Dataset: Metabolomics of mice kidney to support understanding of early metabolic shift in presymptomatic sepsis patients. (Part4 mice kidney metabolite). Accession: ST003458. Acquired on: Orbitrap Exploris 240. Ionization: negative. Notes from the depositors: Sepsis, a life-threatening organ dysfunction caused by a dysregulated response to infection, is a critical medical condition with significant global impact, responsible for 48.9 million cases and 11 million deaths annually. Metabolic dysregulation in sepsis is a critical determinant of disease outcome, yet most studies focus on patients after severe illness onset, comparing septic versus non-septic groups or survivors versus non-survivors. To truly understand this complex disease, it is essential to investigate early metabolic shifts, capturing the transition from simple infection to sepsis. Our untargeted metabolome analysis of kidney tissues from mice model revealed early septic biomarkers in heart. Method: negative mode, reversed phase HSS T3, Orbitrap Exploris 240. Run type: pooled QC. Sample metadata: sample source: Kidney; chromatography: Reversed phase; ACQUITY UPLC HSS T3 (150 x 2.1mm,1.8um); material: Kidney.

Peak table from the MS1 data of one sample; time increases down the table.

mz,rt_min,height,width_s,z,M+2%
315.864,0.54,1.1e5,48,-,-
119.907,0.56,7.1e4,8,-,-
199.899,0.59,2.3e5,53,-,-
103.920,0.61,6.5e4,53,-,-
242.887,0.61,6.3e4,39,-,-
163.897,0.61,5.9e4,5,-,-
153.913,0.62,2.0e5,44,-,-
133.907,0.62,1.4e5,5,-,-
102.934,0.63,7.5e4,7,-,-
189.871,0.67,1.7e5,40,-,-
255.822,0.67,6.1e4,38,-,-
161.850,0.68,3.0e5,36,-,-
143.884,0.68,1.2e5,40,-,-
123.878,0.68,1.1e5,39,-,-
252.916,0.68,7.7e4,41,-,-
257.819,0.68,5.8e4,39,-,-
144.923,0.69,1.8e5,26,-,-
145.881,0.69,8.0e4,36,-,-
101.934,0.69,6.9e4,15,-,-
102.934,0.71,7.3e4,6,-,-
223.902,0.72,1.4e5,53,-,-
129.936,0.78,4.3e5,24,-,-
116.929,0.78,3.0e5,24,-,-
119.908,0.78,1.6e5,15,-,-
85.947,0.78,1.3e5,23,-,-
102.934,0.78,8.2e4,4,-,-
134.895,0.78,6.7e4,11,-,-
115.921,0.78,5.5e4,25,-,-
99.926,0.78,5.3e4,19,-,-
210.879,0.79,8.0e4,36,-,-
169.907,0.82,7.7e4,53,-,-
133.907,0.83,1.3e5,13,-,-
148.879,0.83,1.2e5,38,-,-
125.899,0.83,6.5e4,44,-,-
129.867,0.87,1.9e5,39,-,-
265.890,0.87,1.2e5,31,-,-
100.934,0.88,3.5e5,7,-,-
163.847,0.88,3.1e5,34,-,-
219.863,0.88,2.0e5,40,-,-
213.873,0.88,1.2e5,38,-,-
